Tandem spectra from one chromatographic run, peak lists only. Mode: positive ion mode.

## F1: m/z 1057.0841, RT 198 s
945.033 = 39% / 944.993 = 46% / 944.021 = 96% / 943.976 = 100% / 885.792 = 42% / 825.992 = 41% / 755.684 = 39% / 584.864 = 42% / 293.133 = 52% / 136.071 = 91%

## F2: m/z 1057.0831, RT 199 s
944.982 = 43% / 943.988 = 84% / 943.971 = 48% / 728.698 = 37% / 693.678 = 41% / 603.352 = 52% / 356.854 = 35% / 288.071 = 36% / 136.071 = 100% / 134.995 = 45%

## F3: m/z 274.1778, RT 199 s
274.177 = 100% / 272.188 = 45% / 214.114 = 40% / 208.929 = 34% / 188.002 = 37% / 185.118 = 78% / 163.959 = 34% / 152.949 = 37% / 121.099 = 41% / 116.931 = 36%

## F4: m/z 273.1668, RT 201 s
271.181 = 56% / 271.148 = 26% / 226.165 = 28% / 212.148 = 47% / 198.922 = 35% / 198.128 = 38% / 186.120 = 37% / 185.120 = 100% / 175.112 = 24% / 168.084 = 34%

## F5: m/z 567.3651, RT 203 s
567.359 = 100% / 384.365 = 36% / 368.021 = 35% / 362.922 = 36% / 278.849 = 38% / 271.148 = 38% / 253.162 = 35% / 240.884 = 43% / 202.098 = 36% / 133.987 = 35%

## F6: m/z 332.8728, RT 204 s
228.129 = 52% / 216.121 = 59% / 202.107 = 100% / 178.077 = 55% / 156.101 = 50% / 145.043 = 55% / 143.094 = 93% / 123.117 = 77% / 102.088 = 69% / 101.031 = 54%

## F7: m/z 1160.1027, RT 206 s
944.180 = 23% / 686.692 = 27% / 396.950 = 23% / 355.206 = 47% / 354.857 = 28% / 324.035 = 25% / 241.061 = 24% / 239.091 = 100% / 208.857 = 27% / 158.964 = 24%

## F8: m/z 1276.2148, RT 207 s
964.477 = 19% / 792.677 = 19% / 787.150 = 25% / 781.202 = 24% / 709.812 = 18% / 357.209 = 24% / 355.197 = 100% / 354.868 = 22% / 288.923 = 27% / 287.145 = 18%

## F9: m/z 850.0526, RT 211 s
808.008 = 100% / 698.930 = 48% / 656.014 = 51% / 652.247 = 50% / 611.284 = 45% / 506.899 = 46% / 200.805 = 68% / 185.115 = 47% / 177.056 = 46% / 133.980 = 53%

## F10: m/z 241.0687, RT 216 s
210.908 = 42% / 180.080 = 38% / 179.084 = 68% / 178.072 = 100% / 166.070 = 39% / 165.067 = 91% / 161.097 = 49% / 130.065 = 40% / 128.061 = 39% / 98.979 = 37%

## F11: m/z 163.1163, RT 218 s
147.040 = 96% / 141.002 = 24% / 108.067 = 73% / 107.077 = 94% / 107.074 = 57% / 107.066 = 61% / 106.063 = 100% / 103.991 = 94%

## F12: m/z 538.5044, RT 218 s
452.939 = 63% / 403.189 = 68% / 390.945 = 66% / 390.851 = 61% / 378.899 = 100% / 339.970 = 62% / 277.922 = 68% / 254.155 = 58% / 190.947 = 72% / 106.074 = 66%

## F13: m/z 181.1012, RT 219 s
179.076 = 19% / 178.077 = 48% / 166.075 = 21% / 165.068 = 100% / 153.064 = 16% / 141.074 = 12% / 115.054 = 17% / 98.984 = 23% / 75.915 = 9% / 60.039 = 9%

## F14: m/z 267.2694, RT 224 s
203.845 = 37% / 181.100 = 66% / 178.077 = 78% / 167.083 = 41% / 166.073 = 90% / 165.065 = 100% / 152.066 = 57% / 151.890 = 38% / 116.107 = 41% / 53.070 = 47%

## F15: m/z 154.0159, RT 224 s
154.014 = 56% / 132.001 = 24% / 126.008 = 38% / 120.055 = 23% / 119.047 = 17% / 100.997 = 23% / 98.997 = 100% / 95.034 = 26% / 68.914 = 24% / 45.981 = 27%

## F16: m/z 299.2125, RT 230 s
299.210 = 100% / 254.186 = 68% / 213.147 = 49% / 212.141 = 38% / 210.128 = 38% / 198.128 = 35% / 186.123 = 41% / 185.117 = 91% / 184.112 = 65% / 183.104 = 36%

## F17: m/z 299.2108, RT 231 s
299.210 = 100% / 224.137 = 46% / 213.058 = 31% / 212.142 = 56% / 210.134 = 43% / 198.126 = 60% / 185.121 = 87% / 184.108 = 48% / 183.094 = 31% / 168.075 = 30%

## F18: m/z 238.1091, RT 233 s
227.091 = 57% / 226.082 = 67% / 225.076 = 61% / 213.076 = 45% / 196.041 = 35% / 184.084 = 35% / 182.069 = 48% / 154.058 = 34% / 145.038 = 35% / 136.049 = 100%

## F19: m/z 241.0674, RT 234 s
239.092 = 43% / 228.093 = 69% / 227.079 = 66% / 226.083 = 100% / 213.075 = 54% / 200.943 = 43% / 148.081 = 41% / 145.038 = 55% / 136.048 = 61% / 122.033 = 65%

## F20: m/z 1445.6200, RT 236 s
517.205 = 2% / 516.201 = 4% / 515.202 = 15% / 500.192 = 3% / 499.191 = 8% / 498.193 = 24% / 497.193 = 100%

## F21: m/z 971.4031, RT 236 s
761.951 = 7% / 519.183 = 6% / 515.206 = 15% / 499.190 = 22% / 498.195 = 20% / 497.195 = 100% / 476.223 = 7% / 340.190 = 6% / 272.100 = 8% / 223.098 = 6%

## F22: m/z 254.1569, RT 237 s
179.087 = 88% / 166.072 = 52% / 160.161 = 52% / 156.061 = 53% / 155.019 = 47% / 153.026 = 100% / 142.142 = 57% / 131.072 = 59% / 129.013 = 63% / 128.023 = 53%

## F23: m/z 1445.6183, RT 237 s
1187.156 = 3% / 516.204 = 8% / 515.202 = 14% / 499.189 = 8% / 498.196 = 39% / 498.095 = 3% / 497.192 = 100% / 465.164 = 3% / 452.523 = 3% / 371.174 = 3%

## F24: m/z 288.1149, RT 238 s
286.216 = 36% / 213.046 = 33% / 189.037 = 24% / 185.120 = 24% / 184.108 = 32% / 181.099 = 39% / 180.091 = 58% / 179.083 = 99% / 178.075 = 100% / 165.064 = 50%

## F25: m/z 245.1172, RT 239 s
226.102 = 63% / 226.079 = 69% / 225.076 = 70% / 210.071 = 72% / 172.044 = 73% / 158.924 = 68% / 145.046 = 72% / 136.046 = 100% / 121.062 = 63% / 120.044 = 64%

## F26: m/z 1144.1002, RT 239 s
945.024 = 13% / 944.005 = 16% / 588.339 = 11% / 446.868 = 13% / 407.075 = 10% / 241.108 = 11% / 225.097 = 13% / 224.102 = 10% / 223.092 = 100% / 219.135 = 10%

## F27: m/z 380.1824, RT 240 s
380.181 = 76% / 378.268 = 50% / 307.085 = 100% / 234.060 = 50% / 224.131 = 50% / 219.073 = 47% / 147.028 = 50% / 136.978 = 50% / 100.117 = 46% / 99.050 = 46%

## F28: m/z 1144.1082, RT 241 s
816.695 = 27% / 806.590 = 24% / 767.362 = 27% / 735.862 = 38% / 653.900 = 28% / 259.052 = 25% / 225.130 = 25% / 224.095 = 27% / 223.095 = 100% / 107.964 = 27%

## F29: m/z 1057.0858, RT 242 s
943.991 = 100% / 875.326 = 48% / 783.429 = 43% / 720.089 = 53% / 675.115 = 56% / 465.805 = 48% / 313.073 = 44% / 306.111 = 49% / 259.060 = 47% / 133.978 = 50%

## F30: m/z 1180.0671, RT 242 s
943.977 = 21% / 801.178 = 15% / 742.919 = 13% / 718.642 = 13% / 295.195 = 18% / 259.057 = 100% / 257.114 = 13% / 171.053 = 12% / 170.078 = 18% / 133.987 = 14%

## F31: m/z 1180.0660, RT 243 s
944.980 = 15% / 943.997 = 46% / 826.696 = 11% / 526.762 = 11% / 517.855 = 11% / 261.115 = 10% / 259.057 = 100% / 168.101 = 10% / 136.003 = 10% / 107.964 = 10%

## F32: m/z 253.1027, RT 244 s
234.935 = 49% / 208.130 = 59% / 198.928 = 77% / 196.061 = 54% / 179.082 = 47% / 178.081 = 53% / 166.076 = 48% / 165.067 = 100% / 134.102 = 58% / 101.093 = 51%

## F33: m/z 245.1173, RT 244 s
236.132 = 66% / 227.088 = 100% / 225.086 = 61% / 215.067 = 61% / 214.056 = 65% / 212.071 = 83% / 172.089 = 67% / 167.043 = 70% / 143.068 = 60% / 51.066 = 57%

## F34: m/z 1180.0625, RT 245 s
943.979 = 18% / 907.372 = 14% / 732.658 = 13% / 685.430 = 9% / 623.723 = 9% / 260.060 = 29% / 259.056 = 100% / 207.055 = 9% / 115.151 = 15% / 107.970 = 9%

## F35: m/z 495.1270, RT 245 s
399.922 = 30% / 319.697 = 43% / 272.918 = 32% / 266.872 = 51% / 260.932 = 35% / 259.058 = 100% / 229.189 = 31% / 209.920 = 34% / 193.054 = 34% / 178.093 = 29%

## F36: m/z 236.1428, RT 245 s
219.073 = 32% / 198.919 = 32% / 150.969 = 28% / 149.020 = 27% / 142.122 = 100% / 142.094 = 31% / 136.049 = 85% / 128.063 = 37% / 107.085 = 33% / 102.090 = 27%

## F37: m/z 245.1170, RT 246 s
227.092 = 65% / 226.084 = 76% / 225.076 = 54% / 213.075 = 37% / 210.068 = 25% / 199.119 = 25% / 185.081 = 29% / 154.059 = 33% / 136.079 = 30% / 136.048 = 100%

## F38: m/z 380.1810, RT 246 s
380.180 = 82% / 307.092 = 100% / 256.948 = 22% / 190.040 = 23% / 175.069 = 23% / 173.038 = 22% / 125.096 = 20% / 112.048 = 20% / 100.110 = 50% / 99.043 = 29%

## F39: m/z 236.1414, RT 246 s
166.094 = 31% / 150.962 = 36% / 149.019 = 54% / 142.121 = 55% / 140.978 = 37% / 136.049 = 100% / 124.107 = 37% / 120.937 = 30% / 111.967 = 31% / 106.025 = 36%

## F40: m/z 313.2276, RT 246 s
313.231 = 100% / 212.141 = 62% / 205.049 = 37% / 198.124 = 40% / 197.124 = 36% / 185.116 = 57% / 184.106 = 76% / 183.105 = 47% / 182.101 = 37% / 126.011 = 37%

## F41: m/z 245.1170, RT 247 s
239.068 = 65% / 237.078 = 74% / 228.093 = 63% / 227.095 = 79% / 213.087 = 66% / 211.052 = 100% / 154.055 = 77% / 134.984 = 66% / 114.950 = 62% / 59.926 = 59%

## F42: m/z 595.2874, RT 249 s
332.109 = 18% / 331.106 = 46% / 330.106 = 33% / 329.102 = 100% / 328.094 = 13% / 327.092 = 52% / 325.059 = 16% / 285.027 = 16% / 276.035 = 13% / 253.799 = 15%

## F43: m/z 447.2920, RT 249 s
447.293 = 100% / 445.148 = 13% / 431.117 = 16% / 430.101 = 12% / 337.164 = 14% / 276.808 = 15% / 235.055 = 12% / 172.943 = 14% / 159.942 = 12% / 111.091 = 12%

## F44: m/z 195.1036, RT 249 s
193.082 = 100% / 192.079 = 47% / 180.080 = 65% / 179.072 = 59% / 178.082 = 61% / 171.055 = 35% / 165.065 = 51% / 163.043 = 36% / 152.060 = 35% / 118.065 = 33%

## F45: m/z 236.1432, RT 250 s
236.140 = 75% / 220.107 = 45% / 208.107 = 100% / 201.121 = 43% / 193.084 = 99% / 178.071 = 43% / 169.062 = 40% / 166.082 = 42% / 159.072 = 39% / 145.101 = 38%

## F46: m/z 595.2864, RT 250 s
500.871 = 13% / 331.103 = 19% / 330.107 = 60% / 329.104 = 100% / 327.090 = 50% / 230.148 = 13% / 194.101 = 34% / 149.036 = 12% / 123.986 = 11% / 105.988 = 11%

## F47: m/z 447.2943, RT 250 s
447.289 = 100% / 445.295 = 16% / 444.279 = 17% / 388.152 = 13% / 305.989 = 16% / 267.185 = 18% / 253.140 = 15% / 221.045 = 19% / 191.106 = 14% / 191.082 = 13%

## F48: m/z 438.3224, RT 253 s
407.484 = 45% / 390.151 = 33% / 376.879 = 37% / 338.229 = 100% / 314.204 = 32% / 298.193 = 65% / 298.105 = 35% / 288.862 = 31% / 260.090 = 38% / 215.064 = 32%

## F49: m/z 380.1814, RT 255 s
380.181 = 38% / 307.091 = 100% / 288.199 = 24% / 239.030 = 70% / 235.071 = 46% / 215.103 = 46% / 195.002 = 25% / 161.045 = 25% / 128.064 = 33% / 100.110 = 27%

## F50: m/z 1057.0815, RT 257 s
944.002 = 100% / 820.978 = 39% / 794.802 = 36% / 735.759 = 42% / 686.630 = 33% / 561.831 = 33% / 454.770 = 37% / 241.064 = 41% / 137.076 = 48% / 136.073 = 40%

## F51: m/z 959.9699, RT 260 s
771.768 = 67% / 723.265 = 52% / 645.766 = 43% / 578.249 = 44% / 485.827 = 49% / 419.831 = 42% / 402.010 = 55% / 357.016 = 44% / 213.139 = 56% / 107.964 = 100%

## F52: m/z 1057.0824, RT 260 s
979.873 = 32% / 943.974 = 75% / 814.722 = 29% / 692.169 = 28% / 287.119 = 29% / 231.149 = 26% / 225.037 = 31% / 220.933 = 26% / 169.080 = 27% / 136.072 = 100%

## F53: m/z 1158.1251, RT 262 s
944.976 = 11% / 944.046 = 11% / 877.069 = 11% / 704.075 = 11% / 255.132 = 9% / 237.109 = 100% / 236.759 = 9% / 228.779 = 10% / 181.040 = 9% / 139.865 = 11%

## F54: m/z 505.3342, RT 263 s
505.332 = 100% / 447.242 = 6% / 289.163 = 6% / 288.121 = 6% / 283.130 = 7% / 281.004 = 7% / 275.159 = 6% / 263.007 = 7% / 237.100 = 7% / 111.107 = 7%

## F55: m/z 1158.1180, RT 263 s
944.596 = 9% / 943.990 = 15% / 412.830 = 8% / 241.119 = 8% / 241.061 = 8% / 238.111 = 21% / 237.108 = 100% / 236.157 = 9% / 205.141 = 10% / 168.026 = 11%

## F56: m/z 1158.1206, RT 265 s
692.725 = 27% / 374.264 = 24% / 305.189 = 24% / 289.282 = 25% / 239.118 = 32% / 239.084 = 51% / 237.109 = 100% / 160.963 = 25% / 156.975 = 39% / 113.909 = 26%

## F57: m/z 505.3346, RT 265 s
505.331 = 100% / 502.360 = 4% / 475.186 = 4% / 462.734 = 4% / 453.994 = 5% / 377.671 = 4% / 258.891 = 4% / 215.132 = 4% / 145.058 = 5% / 107.952 = 4%

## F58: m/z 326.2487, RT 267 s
326.250 = 100% / 308.233 = 51% / 307.041 = 28% / 263.181 = 28% / 222.130 = 29% / 208.119 = 32% / 186.126 = 36% / 185.113 = 56% / 184.112 = 25% / 116.954 = 37%

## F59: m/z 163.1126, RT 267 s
131.049 = 56% / 115.049 = 43% / 108.076 = 42% / 108.051 = 53% / 107.050 = 100% / 106.065 = 34% / 102.048 = 44% / 92.064 = 57% / 87.082 = 54%

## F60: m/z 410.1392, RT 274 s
293.191 = 53% / 256.862 = 58% / 239.154 = 54% / 202.110 = 72% / 196.164 = 56% / 170.084 = 54% / 167.019 = 53% / 143.092 = 60% / 126.088 = 100% / 117.066 = 64%

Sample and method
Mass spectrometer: maXis
Study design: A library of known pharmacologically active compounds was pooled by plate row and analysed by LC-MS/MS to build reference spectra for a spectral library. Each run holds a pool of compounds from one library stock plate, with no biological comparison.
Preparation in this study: Stock compounds (10 mM DMSO) pooled per row into methanol, diluted to 10 µM; Kinetex C18 column, 7 min water-acetonitrile gradient with 0.1% formic acid; Bruker maXis qTOF, positive ESI, data-dependent MS/MS.
Dose: 10 µM
Extract: methanol
Run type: standard
Study: NIH Pharmacologically Active Library
MassIVE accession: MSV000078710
